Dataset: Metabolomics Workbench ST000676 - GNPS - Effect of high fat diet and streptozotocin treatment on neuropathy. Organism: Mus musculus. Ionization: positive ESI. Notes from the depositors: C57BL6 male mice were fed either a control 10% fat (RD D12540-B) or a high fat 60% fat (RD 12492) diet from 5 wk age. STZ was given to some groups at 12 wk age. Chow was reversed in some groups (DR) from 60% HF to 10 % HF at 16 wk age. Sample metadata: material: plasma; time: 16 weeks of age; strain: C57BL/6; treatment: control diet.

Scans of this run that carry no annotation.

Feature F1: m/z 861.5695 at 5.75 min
  Peak: 219.1733 / 152
  Peak: 524.2742 / 61
  Peak: 575.2577 / 56
  Peak: 596.4700 / 72
  Peak: 601.5096 / 61
  Peak: 603.5343 / 53
  Peak: 631.3237 / 117
  Peak: 676.5287 / 57
  Peak: 676.5562 / 51
  Peak: 687.3882 / 50
  Peak: 720.4655 / 95
  Peak: 743.4599 / 58
  Peak: 779.5300 / 1000
  Peak: 788.4863 / 57

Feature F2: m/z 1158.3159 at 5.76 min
  Peak: 184.0721 / 96
  Peak: 756.5509 / 1000
  Peak: 757.5529 / 997
  Peak: 758.5629 / 362
  Peak: 778.5251 / 292
  Peak: 778.5553 / 109
  Peak: 779.5388 / 354
  Peak: 780.5262 / 105
  Peak: 780.5615 / 191
  Peak: 781.5558 / 168
  Peak: 802.5445 / 161
  Peak: 803.5365 / 173
  Peak: 804.5441 / 157
  Peak: 1158.3223 / 629

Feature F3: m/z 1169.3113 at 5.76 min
  Peak: 184.0716 / 52
  Peak: 719.4527 / 42
  Peak: 756.5485 / 490
  Peak: 757.5566 / 272
  Peak: 778.5331 / 468
  Peak: 779.5381 / 333
  Peak: 780.5501 / 628
  Peak: 781.5466 / 206
  Peak: 801.5417 / 37
  Peak: 802.5314 / 276
  Peak: 803.5406 / 139
  Peak: 804.5334 / 98
  Peak: 826.5369 / 101
  Peak: 1169.3035 / 1000

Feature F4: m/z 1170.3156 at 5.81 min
  Peak: 184.0730 / 89
  Peak: 756.5540 / 573
  Peak: 757.5577 / 320
  Peak: 758.5598 / 129
  Peak: 778.5348 / 883
  Peak: 779.5374 / 385
  Peak: 780.5519 / 696
  Peak: 781.5563 / 347
  Peak: 782.5577 / 131
  Peak: 802.5353 / 323
  Peak: 803.5389 / 330
  Peak: 804.5452 / 230
  Peak: 828.5464 / 103
  Peak: 1170.3148 / 1000

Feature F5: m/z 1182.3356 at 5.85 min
  Peak: 703.5748 / 83
  Peak: 704.5789 / 80
  Peak: 725.5566 / 195
  Peak: 726.5569 / 122
  Peak: 756.5540 / 277
  Peak: 778.5363 / 418
  Peak: 780.5491 / 369
  Peak: 781.5489 / 105
  Peak: 802.5328 / 406
  Peak: 803.5383 / 188
  Peak: 806.5699 / 183
  Peak: 828.5522 / 368
  Peak: 829.5573 / 113
  Peak: 1182.3237 / 1000

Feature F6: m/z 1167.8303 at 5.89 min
  Peak: 666.4884 / 78
  Peak: 703.5656 / 43
  Peak: 725.5568 / 729
  Peak: 726.5581 / 210
  Peak: 745.4807 / 41
  Peak: 769.4692 / 39
  Peak: 802.5341 / 60
  Peak: 803.5364 / 48
  Peak: 804.5486 / 237
  Peak: 828.5494 / 271
  Peak: 829.5599 / 69
  Peak: 1167.8320 / 1000

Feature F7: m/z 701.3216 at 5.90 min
  Peak: 119.0849 / 116
  Peak: 184.0707 / 1000
  Peak: 268.2804 / 154
  Peak: 353.2728 / 133
  Peak: 415.3406 / 72
  Peak: 550.4007 / 221
  Peak: 550.4214 / 166
  Peak: 684.4539 / 370
  Peak: 684.4962 / 647

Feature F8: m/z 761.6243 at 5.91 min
  Peak: 184.0738 / 203
  Peak: 703.5742 / 1000

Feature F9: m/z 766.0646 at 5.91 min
  Peak: 184.0725 / 305
  Peak: 542.4899 / 60
  Peak: 561.4903 / 42
  Peak: 583.4678 / 210
  Peak: 645.4915 / 68
  Peak: 666.4876 / 158
  Peak: 703.5710 / 834
  Peak: 704.5750 / 75
  Peak: 707.4636 / 211
  Peak: 707.5371 / 99
  Peak: 725.5551 / 1000
  Peak: 726.5580 / 253
  Peak: 727.5659 / 87
  Peak: 766.0590 / 167

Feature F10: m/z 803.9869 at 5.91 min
  Peak: 146.9810 / 57
  Peak: 184.0728 / 721
  Peak: 599.5044 / 154
  Peak: 621.4847 / 695
  Peak: 744.4727 / 49
  Peak: 745.4783 / 1000
  Peak: 782.5694 / 776
  Peak: 783.5746 / 879
  Peak: 784.5664 / 405

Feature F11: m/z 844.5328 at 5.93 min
  Peak: 184.0730 / 26
  Peak: 542.3145 / 29
  Peak: 623.5035 / 6
  Peak: 661.4370 / 11
  Peak: 744.5425 / 15
  Peak: 756.5389 / 16
  Peak: 756.5698 / 9
  Peak: 757.5551 / 138
  Peak: 778.5386 / 10
  Peak: 785.4532 / 114
  Peak: 785.5891 / 8
  Peak: 786.5857 / 81
  Peak: 804.5327 / 8
  Peak: 844.5261 / 1000

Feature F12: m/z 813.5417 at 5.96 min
  Peak: 184.0744 / 23
  Peak: 502.3248 / 21
  Peak: 502.3433 / 9
  Peak: 526.3219 / 11
  Peak: 627.5406 / 15
  Peak: 628.5365 / 162
  Peak: 671.4972 / 13
  Peak: 672.5078 / 121
  Peak: 673.4210 / 10
  Peak: 754.4997 / 22
  Peak: 756.5439 / 11
  Peak: 804.5497 / 8
  Peak: 806.5580 / 8
  Peak: 813.5452 / 1000

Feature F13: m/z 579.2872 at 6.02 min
  Peak: 301.1405 / 1000
  Peak: 579.2959 / 190

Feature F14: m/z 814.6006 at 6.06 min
  Peak: 184.0729 / 337
  Peak: 603.5345 / 64
  Peak: 629.5427 / 45
  Peak: 673.5188 / 156
  Peak: 756.5522 / 1000

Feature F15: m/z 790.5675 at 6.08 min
  Peak: 184.0732 / 134
  Peak: 369.3523 / 125
  Peak: 404.3878 / 48
  Peak: 732.5538 / 1000

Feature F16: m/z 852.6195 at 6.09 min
  Peak: 184.0731 / 127
  Peak: 794.5735 / 479
  Peak: 806.5634 / 28
  Peak: 807.5463 / 23
  Peak: 807.5596 / 30
  Peak: 807.5827 / 106
  Peak: 808.5803 / 38
  Peak: 852.6073 / 1000

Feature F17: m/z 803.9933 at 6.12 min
  Peak: 184.0728 / 1000
  Peak: 185.0811 / 133
  Peak: 413.2809 / 52
  Peak: 599.5308 / 75
  Peak: 621.4428 / 64
  Peak: 621.4933 / 157
  Peak: 745.4385 / 52
  Peak: 745.4794 / 192
  Peak: 745.4990 / 49
  Peak: 782.5378 / 93
  Peak: 782.5690 / 732
  Peak: 783.5731 / 897
  Peak: 784.5612 / 192
  Peak: 784.5978 / 181

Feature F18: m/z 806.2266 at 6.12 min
  Peak: 86.0974 / 51
  Peak: 124.9992 / 120
  Peak: 184.0720 / 1000
  Peak: 184.8556 / 54
  Peak: 184.9646 / 47
  Peak: 185.0645 / 90
  Peak: 496.3388 / 101
  Peak: 550.3288 / 50
  Peak: 803.9979 / 358

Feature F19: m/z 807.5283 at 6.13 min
  Peak: 86.0972 / 50
  Peak: 124.9995 / 115
  Peak: 184.0720 / 1000
  Peak: 185.0741 / 378
  Peak: 497.3415 / 48
  Peak: 804.9974 / 297

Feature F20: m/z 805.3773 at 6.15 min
  Peak: 184.0725 / 1000
  Peak: 621.4879 / 58
  Peak: 622.4844 / 142
  Peak: 645.4789 / 71
  Peak: 745.4594 / 47
  Peak: 746.4711 / 140
  Peak: 769.4908 / 44
  Peak: 780.5609 / 64
  Peak: 781.5507 / 82
  Peak: 782.5690 / 384
  Peak: 783.5754 / 51
  Peak: 784.5691 / 51
  Peak: 787.5960 / 44

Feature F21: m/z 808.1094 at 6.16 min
  Peak: 125.0001 / 81
  Peak: 184.0728 / 1000
  Peak: 185.0756 / 356
  Peak: 186.0774 / 101
  Peak: 805.9952 / 63

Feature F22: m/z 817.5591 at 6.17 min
  Peak: 184.0727 / 217
  Peak: 645.4821 / 138
  Peak: 759.5706 / 278
  Peak: 769.4733 / 173
  Peak: 806.5685 / 1000
  Peak: 807.5705 / 195
  Peak: 808.5746 / 66
  Peak: 809.5826 / 64

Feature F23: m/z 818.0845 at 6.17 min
  Peak: 184.0721 / 300
  Peak: 645.4820 / 130
  Peak: 646.4844 / 97
  Peak: 759.5692 / 175
  Peak: 760.5725 / 86
  Peak: 769.4789 / 155
  Peak: 770.4797 / 140
  Peak: 806.5661 / 1000
  Peak: 807.5690 / 946
  Peak: 808.5769 / 116

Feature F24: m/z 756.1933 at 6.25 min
  Peak: 184.0728 / 1000

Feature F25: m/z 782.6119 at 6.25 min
  Peak: 86.0978 / 49
  Peak: 125.0002 / 113
  Peak: 184.0728 / 1000
  Peak: 184.8571 / 96
  Peak: 184.9672 / 50
  Peak: 185.0656 / 81
  Peak: 185.1679 / 63
  Peak: 496.3406 / 102
  Peak: 526.3307 / 44
  Peak: 780.0764 / 284

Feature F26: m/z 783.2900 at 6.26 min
  Peak: 125.0005 / 87
  Peak: 184.0731 / 1000
  Peak: 185.0758 / 363
  Peak: 781.0753 / 137

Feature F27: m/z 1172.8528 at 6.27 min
  Peak: 184.0726 / 121
  Peak: 745.4819 / 67
  Peak: 758.5717 / 513
  Peak: 759.5636 / 139
  Peak: 759.5899 / 80
  Peak: 780.5500 / 606
  Peak: 781.5646 / 320
  Peak: 782.5692 / 898
  Peak: 783.5845 / 322
  Peak: 784.5940 / 60
  Peak: 804.5504 / 1000
  Peak: 805.5502 / 557
  Peak: 806.5638 / 106
  Peak: 1172.8427 / 701

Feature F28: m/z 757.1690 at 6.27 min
  Peak: 124.9948 / 73
  Peak: 184.0714 / 1000
  Peak: 185.0721 / 44
  Peak: 186.0814 / 45
  Peak: 502.3282 / 73
  Peak: 520.3229 / 50
  Peak: 616.5441 / 108

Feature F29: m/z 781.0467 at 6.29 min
  Peak: 146.9810 / 144
  Peak: 184.0731 / 303
  Peak: 575.5016 / 151
  Peak: 576.5074 / 157
  Peak: 597.4804 / 967
  Peak: 598.4885 / 645
  Peak: 721.4733 / 944
  Peak: 722.4779 / 1000
  Peak: 745.4797 / 78
  Peak: 758.5674 / 433
  Peak: 759.5621 / 80
  Peak: 760.5757 / 139
  Peak: 761.5814 / 75
  Peak: 781.0482 / 118

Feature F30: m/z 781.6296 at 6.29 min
  Peak: 146.9805 / 93
  Peak: 184.0724 / 362
  Peak: 576.5078 / 171
  Peak: 597.4841 / 153
  Peak: 598.4894 / 659
  Peak: 621.4863 / 49
  Peak: 721.4792 / 149
  Peak: 722.4807 / 1000
  Peak: 745.4829 / 65
  Peak: 758.5684 / 439
  Peak: 759.5740 / 84
  Peak: 779.0683 / 40

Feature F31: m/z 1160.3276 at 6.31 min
  Peak: 184.0723 / 67
  Peak: 721.4731 / 80
  Peak: 758.5668 / 564
  Peak: 759.5781 / 103
  Peak: 780.5500 / 1000
  Peak: 781.5535 / 327
  Peak: 782.5738 / 345
  Peak: 783.5779 / 46
  Peak: 804.5485 / 456
  Peak: 1160.3418 / 633

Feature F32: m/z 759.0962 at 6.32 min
  Peak: 125.0001 / 89
  Peak: 184.0729 / 1000
  Peak: 185.0755 / 214
  Peak: 757.1501 / 61

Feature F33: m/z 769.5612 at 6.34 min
  Peak: 184.0727 / 162
  Peak: 194.0574 / 35
  Peak: 576.5070 / 39
  Peak: 597.4891 / 60
  Peak: 600.5057 / 96
  Peak: 721.4823 / 86
  Peak: 758.5660 / 610
  Peak: 759.5748 / 79
  Peak: 769.5700 / 1000

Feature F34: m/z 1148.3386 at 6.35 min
  Peak: 184.0702 / 117
  Peak: 721.4994 / 53
  Peak: 758.5204 / 82
  Peak: 758.5710 / 949
  Peak: 780.5527 / 1000
  Peak: 781.5575 / 148
  Peak: 784.5919 / 121
  Peak: 784.6118 / 46
  Peak: 786.6042 / 46
  Peak: 806.5847 / 75
  Peak: 808.5818 / 71
  Peak: 808.6052 / 66
  Peak: 1148.3445 / 483

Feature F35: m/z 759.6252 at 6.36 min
  Peak: 124.9993 / 60
  Peak: 184.0724 / 1000
  Peak: 185.0754 / 415
  Peak: 757.1508 / 124

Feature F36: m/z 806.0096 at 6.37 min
  Peak: 146.9815 / 49
  Peak: 184.0734 / 1000
  Peak: 601.5181 / 105
  Peak: 623.5004 / 566
  Peak: 747.4938 / 722
  Peak: 784.5835 / 625
  Peak: 785.5875 / 994
  Peak: 786.5895 / 359

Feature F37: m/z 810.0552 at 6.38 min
  Peak: 124.9997 / 56
  Peak: 184.0727 / 1000
  Peak: 185.0757 / 286
  Peak: 186.0773 / 44
  Peak: 807.0070 / 41

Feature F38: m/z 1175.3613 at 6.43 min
  Peak: 746.5658 / 113
  Peak: 747.5717 / 101
  Peak: 758.5690 / 267
  Peak: 759.5767 / 136
  Peak: 780.5554 / 131
  Peak: 781.5594 / 156
  Peak: 782.5739 / 218
  Peak: 784.5890 / 1000
  Peak: 785.5899 / 609
  Peak: 786.5918 / 128
  Peak: 806.5681 / 363
  Peak: 807.5764 / 356
  Peak: 808.5764 / 216
  Peak: 1175.3595 / 335

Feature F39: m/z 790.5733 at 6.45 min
  Peak: 184.0730 / 183
  Peak: 649.5181 / 422
  Peak: 790.5656 / 1000

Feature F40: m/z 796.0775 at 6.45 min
  Peak: 184.0727 / 1000
  Peak: 623.4998 / 100
  Peak: 624.5026 / 68
  Peak: 747.4916 / 117
  Peak: 748.4948 / 109
  Peak: 784.5844 / 905
  Peak: 785.5878 / 789
  Peak: 786.5878 / 47
  Peak: 796.0737 / 168

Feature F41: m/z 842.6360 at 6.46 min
  Peak: 184.0728 / 106
  Peak: 784.5833 / 1000
  Peak: 842.6346 / 266

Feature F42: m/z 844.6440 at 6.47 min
  Peak: 184.0720 / 106
  Peak: 785.5831 / 176
  Peak: 786.5907 / 1000
  Peak: 844.6353 / 412

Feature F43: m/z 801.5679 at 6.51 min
  Peak: 184.0742 / 149
  Peak: 219.1738 / 231
  Peak: 735.4929 / 24
  Peak: 743.5880 / 25
  Peak: 771.5187 / 19
  Peak: 772.5886 / 178
  Peak: 773.5831 / 33
  Peak: 784.5875 / 248
  Peak: 794.5696 / 167
  Peak: 795.5739 / 46
  Peak: 796.5735 / 93
  Peak: 796.6124 / 55
  Peak: 797.5707 / 20
  Peak: 801.5718 / 1000

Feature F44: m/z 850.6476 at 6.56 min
  Peak: 184.0725 / 135
  Peak: 734.5579 / 51
  Peak: 735.5536 / 55
  Peak: 735.5801 / 131
  Peak: 792.5878 / 1000
  Peak: 810.6036 / 53

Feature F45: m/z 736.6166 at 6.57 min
  Peak: 184.0724 / 1000
  Peak: 185.0757 / 501
  Peak: 186.0770 / 251
  Peak: 734.2275 / 93

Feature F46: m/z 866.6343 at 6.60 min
  Peak: 184.0732 / 101
  Peak: 808.5850 / 1000
  Peak: 866.6352 / 433

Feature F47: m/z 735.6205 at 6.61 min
  Peak: 124.9998 / 61
  Peak: 184.0725 / 1000
  Peak: 185.0755 / 450
  Peak: 733.2275 / 134

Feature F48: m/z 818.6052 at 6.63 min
  Peak: 184.0726 / 190
  Peak: 760.5827 / 500
  Peak: 818.6042 / 1000

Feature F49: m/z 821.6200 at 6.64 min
  Peak: 184.0728 / 530
  Peak: 185.0757 / 141
  Peak: 186.0757 / 76
  Peak: 638.5184 / 138
  Peak: 734.5701 / 691
  Peak: 762.5113 / 181
  Peak: 762.5897 / 216
  Peak: 763.5889 / 1000
  Peak: 782.5681 / 67
  Peak: 783.5702 / 79
  Peak: 785.5713 / 43
  Peak: 810.5999 / 100

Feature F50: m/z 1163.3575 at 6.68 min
  Peak: 184.0736 / 44
  Peak: 599.4978 / 61
  Peak: 723.4914 / 81
  Peak: 724.4953 / 67
  Peak: 760.5791 / 198
  Peak: 761.5986 / 63
  Peak: 782.5645 / 868
  Peak: 783.5739 / 695
  Peak: 784.5767 / 290
  Peak: 806.5587 / 129
  Peak: 1163.3566 / 1000

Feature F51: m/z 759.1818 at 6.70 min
  Peak: 184.0726 / 1000
  Peak: 185.0755 / 178

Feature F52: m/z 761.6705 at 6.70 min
  Peak: 86.0975 / 48
  Peak: 124.9997 / 117
  Peak: 184.0724 / 1000
  Peak: 184.8569 / 90
  Peak: 184.9647 / 57
  Peak: 185.0745 / 413
  Peak: 496.3386 / 47
  Peak: 497.3422 / 61
  Peak: 759.1604 / 285

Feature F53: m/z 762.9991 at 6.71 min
  Peak: 125.0000 / 63
  Peak: 184.0727 / 1000
  Peak: 185.0759 / 492
  Peak: 186.0774 / 264
  Peak: 760.1568 / 74

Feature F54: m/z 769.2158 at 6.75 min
  Peak: 184.0729 / 193
  Peak: 628.5356 / 130
  Peak: 760.5839 / 1000
  Peak: 761.5878 / 165

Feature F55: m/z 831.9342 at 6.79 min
  Peak: 184.0722 / 483
  Peak: 627.5350 / 41
  Peak: 649.5170 / 443
  Peak: 773.5051 / 392
  Peak: 786.6014 / 496
  Peak: 787.6039 / 62
  Peak: 808.5793 / 83
  Peak: 810.5997 / 767
  Peak: 811.5981 / 1000
  Peak: 812.6021 / 189

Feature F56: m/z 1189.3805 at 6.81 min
  Peak: 184.0727 / 113
  Peak: 749.5127 / 84
  Peak: 760.5825 / 576
  Peak: 761.5892 / 77
  Peak: 782.5627 / 827
  Peak: 783.5655 / 198
  Peak: 786.5965 / 657
  Peak: 787.5958 / 98
  Peak: 808.5805 / 944
  Peak: 809.5853 / 358
  Peak: 810.6020 / 758
  Peak: 832.5789 / 911
  Peak: 833.5814 / 201
  Peak: 1189.3751 / 1000

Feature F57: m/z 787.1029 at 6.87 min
  Peak: 86.0976 / 50
  Peak: 124.9999 / 116
  Peak: 184.0726 / 1000
  Peak: 184.8566 / 40
  Peak: 184.9621 / 46
  Peak: 185.0744 / 157
  Peak: 524.3701 / 51
  Peak: 784.0916 / 77
  Peak: 785.0914 / 58

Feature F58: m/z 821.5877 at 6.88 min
  Peak: 184.0724 / 225
  Peak: 649.5149 / 98
  Peak: 773.5157 / 86
  Peak: 810.5929 / 1000
  Peak: 811.6043 / 135
  Peak: 812.6143 / 40
  Peak: 813.6084 / 49

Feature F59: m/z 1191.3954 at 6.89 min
  Peak: 184.0728 / 67
  Peak: 786.5988 / 1000
  Peak: 787.5986 / 392
  Peak: 788.6055 / 92
  Peak: 808.5790 / 422
  Peak: 809.5864 / 421
  Peak: 810.5958 / 467
  Peak: 811.6007 / 64
  Peak: 1191.3879 / 230

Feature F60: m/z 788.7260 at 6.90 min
  Peak: 124.9999 / 75
  Peak: 184.0724 / 1000
  Peak: 185.0751 / 576
  Peak: 186.0770 / 355
  Peak: 786.0920 / 191
